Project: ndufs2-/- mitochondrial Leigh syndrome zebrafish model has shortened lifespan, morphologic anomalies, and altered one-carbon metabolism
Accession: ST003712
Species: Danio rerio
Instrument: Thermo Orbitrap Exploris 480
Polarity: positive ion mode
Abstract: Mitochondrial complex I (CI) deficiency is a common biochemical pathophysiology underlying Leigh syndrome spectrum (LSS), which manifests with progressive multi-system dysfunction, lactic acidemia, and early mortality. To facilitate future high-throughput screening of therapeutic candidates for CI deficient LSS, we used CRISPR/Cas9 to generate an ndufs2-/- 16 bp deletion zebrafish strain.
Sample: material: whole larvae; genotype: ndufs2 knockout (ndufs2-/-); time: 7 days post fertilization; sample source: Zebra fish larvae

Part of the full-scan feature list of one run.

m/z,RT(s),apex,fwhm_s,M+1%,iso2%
118.087,378,2.0e7,11,-,-
199.085,378,6.7e6,9,-,-
198.092,378,2.9e6,6,-,-
130.087,378,2.4e6,13,8,-
118.087,379,4.1e7,6,-,-
110.072,379,6.5e6,9,5,-
439.120,379,2.4e6,19,15,13
417.138,379,2.0e6,14,-,-
118.087,381,8.2e7,4,10,-
220.070,381,2.8e7,9,10,1
156.077,381,1.2e7,13,-,-
256.141,381,5.5e6,16,-,-
242.052,381,3.0e6,11,12,-
117.074,382,7.5e6,6,10,-
180.077,385,4.4e6,9,-,-
461.114,385,2.0e6,24,-,-
198.088,386,6.6e8,16,9,1
118.086,386,2.2e8,4,0,-
116.071,386,2.0e8,10,0,-
236.044,386,2.8e7,20,7,8
119.090,386,1.2e7,7,2,-
117.074,386,1.1e7,9,2,7
199.085,386,7.3e6,13,10,-
215.140,386,6.6e6,11,11,-
178.119,386,5.9e6,9,7,-
152.082,386,4.5e6,19,11,-
120.066,386,4.2e6,9,-,-
219.134,386,4.0e6,10,8,-
242.052,386,3.1e6,9,12,-
417.150,386,2.8e6,19,-,-
176.129,386,2.0e6,11,12,-
118.086,388,1.9e8,4,0,-
116.071,388,1.7e8,9,0,-
241.155,388,6.0e6,7,-,-
180.077,388,4.7e6,14,-,-
146.118,388,3.4e6,4,-,-
118.086,389,1.9e8,6,0,-
132.102,389,1.3e7,7,-,-
212.096,389,2.3e6,29,-,-
118.087,391,1.5e8,6,8,-
203.139,391,9.9e6,4,-,-
170.093,391,6.8e6,10,7,-
114.066,391,5.7e6,27,-,-
122.081,391,5.4e6,17,-,-
198.091,391,4.2e6,7,18,90
199.091,392,4.9e7,7,8,-
132.102,392,1.3e7,10,-,-
147.121,392,2.1e6,7,-,-
160.134,393,9.5e6,4,16,-
241.155,393,8.5e6,7,13,-
303.156,393,6.3e6,10,15,-
203.139,395,2.0e7,6,9,1
171.113,395,1.3e7,6,8,-
190.144,395,1.0e7,6,-,-
174.149,395,3.9e6,7,9,-
229.155,395,3.8e6,6,-,-
118.123,396,6.6e6,4,8,-
162.113,396,3.1e6,4,-,-
198.161,396,3.0e6,6,10,-
116.107,396,2.9e6,7,7,-
203.140,398,1.4e7,11,14,1
134.118,398,4.7e6,9,6,-
165.051,398,4.1e6,7,15,-
231.171,398,2.3e6,9,11,-
190.144,399,1.4e7,9,9,1
132.102,401,8.8e6,7,-,-
170.129,401,3.3e6,11,10,-
162.113,402,8.6e7,6,-,-
132.102,402,9.4e6,7,-,-
178.119,402,6.5e6,6,7,-
162.113,403,1.3e8,7,0,1
182.082,403,1.1e7,4,-,-
114.066,403,4.9e6,34,-,-
183.062,403,3.7e6,19,7,13
181.029,403,2.0e6,19,-,-
162.113,405,1.5e8,9,0,1
165.051,405,4.7e6,11,7,15
182.082,406,3.2e7,6,11,1
146.118,406,1.2e7,4,10,-
132.102,406,9.0e6,10,-,-
162.113,408,1.3e8,4,0,1
163.116,408,1.1e7,10,3,-
165.055,408,5.8e6,7,10,-
261.145,408,2.5e6,10,14,-
160.134,409,2.6e7,9,9,-
182.082,411,3.6e7,6,10,1
146.118,411,1.6e7,9,7,1
122.081,411,4.5e6,4,-,-
182.082,413,2.6e7,6,-,-
118.087,413,1.3e7,7,-,-
132.102,413,7.4e6,13,-,-
116.071,418,2.9e6,11,-,-
157.061,418,2.3e6,10,6,-
104.071,419,1.2e7,6,-,-
216.081,419,2.0e6,11,9,4
118.087,421,1.1e7,11,-,-
170.093,421,2.8e6,10,7,-
254.089,424,1.0e7,4,17,-
175.108,425,2.1e6,11,8,-
289.140,426,4.5e7,6,0,1
236.078,426,2.2e7,6,-,-
276.071,426,2.2e7,6,10,1
292.045,426,1.8e7,6,10,7
90.055,428,1.6e7,10,3,-
290.143,428,6.3e6,10,5,-
122.081,428,6.2e6,26,-,-
90.055,429,1.5e7,6,4,-
194.068,429,6.7e6,10,9,-
254.089,431,5.2e7,10,10,1
236.078,431,3.4e7,9,9,1
104.107,431,1.7e7,10,-,-
194.068,431,6.8e6,13,9,-
210.063,431,6.1e6,10,8,-
529.152,431,2.0e6,10,25,-
104.107,434,2.5e7,6,-,-
375.163,435,3.5e6,7,15,-
122.082,436,6.0e6,4,-,-
251.141,436,2.1e6,7,10,-
245.114,438,9.2e7,4,10,1
104.107,438,4.8e7,9,-,-
132.066,438,2.4e6,7,-,-
122.081,439,4.3e8,6,0,-
123.085,439,1.5e7,7,-,-
118.086,439,6.7e6,11,-,-
190.130,439,5.6e6,17,-,-
154.059,439,3.2e6,6,-,-
132.077,441,4.3e8,6,8,-
132.077,442,7.4e8,6,0,-
122.081,442,5.3e8,4,0,1
104.071,442,2.0e7,9,5,-
133.074,442,7.2e6,6,5,-
122.081,443,5.3e8,4,0,1
123.085,443,2.4e7,13,2,-
264.150,443,6.4e6,7,7,-
190.130,443,5.5e6,6,8,-
170.033,443,2.6e6,19,-,-
132.077,445,1.0e9,4,0,-
263.147,445,9.5e7,11,9,1
104.107,445,6.8e7,16,8,-
133.080,445,4.6e7,13,1,-
133.074,445,1.1e7,11,3,-
120.066,445,1.0e7,4,-,-
525.286,445,6.4e6,10,15,-
132.077,446,9.6e8,6,0,1
122.081,446,4.6e8,11,0,1
156.077,446,3.4e7,4,-,-
104.071,446,1.8e7,9,5,-
90.055,446,1.8e7,7,-,-
264.144,446,2.2e6,11,16,-
122.081,448,3.5e8,7,0,1
258.110,448,2.8e7,10,7,1
132.077,449,8.5e8,7,0,1
104.107,449,8.1e7,6,-,-
133.080,449,3.3e7,4,15,1
114.066,449,1.7e7,11,4,-
102.055,451,9.9e6,12,5,-
110.071,451,9.1e6,6,6,-
180.052,451,4.1e6,6,-,-
104.107,452,9.6e7,6,-,-
120.066,452,9.0e7,7,4,1
90.055,452,5.4e7,4,4,-
132.079,452,3.4e6,11,-,-
205.071,452,2.8e6,6,9,-
156.077,454,1.9e8,7,7,-
110.071,454,1.1e7,7,5,-
157.074,454,2.2e6,11,-,-
178.059,454,1.9e6,7,-,-
132.077,455,4.1e8,6,0,-
120.066,455,5.8e7,7,6,1
126.022,455,2.0e7,4,-,-
114.066,455,1.4e7,14,-,-
190.130,455,3.9e6,9,-,-
148.133,455,2.7e6,19,9,-
156.077,456,1.7e8,6,3,-
104.107,456,1.1e8,4,-,-
110.027,456,8.3e6,4,2,6
132.077,458,3.2e8,6,-,-
146.093,458,9.2e6,10,6,-
104.107,459,1.2e8,17,5,-
110.027,459,1.1e7,6,2,5
147.077,459,4.8e6,4,-,-
290.135,459,3.9e6,10,12,-
189.124,459,2.4e6,6,-,-
126.022,461,1.8e8,7,0,5
251.037,461,2.6e7,7,4,9
276.156,461,2.6e7,14,11,1
130.050,461,7.2e6,4,-,-
501.067,461,4.2e6,6,-,-
127.025,461,3.9e6,9,-,-
626.081,461,3.0e6,6,10,24
376.052,461,2.1e6,7,-,-
132.077,462,1.2e8,10,-,-
143.049,462,3.1e6,10,-,-
126.022,464,1.3e8,6,0,6
104.107,464,1.2e8,9,6,-
84.044,464,5.6e6,4,-,-
176.103,465,4.7e6,6,7,-
189.124,465,4.0e6,7,-,-
522.121,465,3.1e6,7,-,-
265.086,465,2.6e6,9,12,-
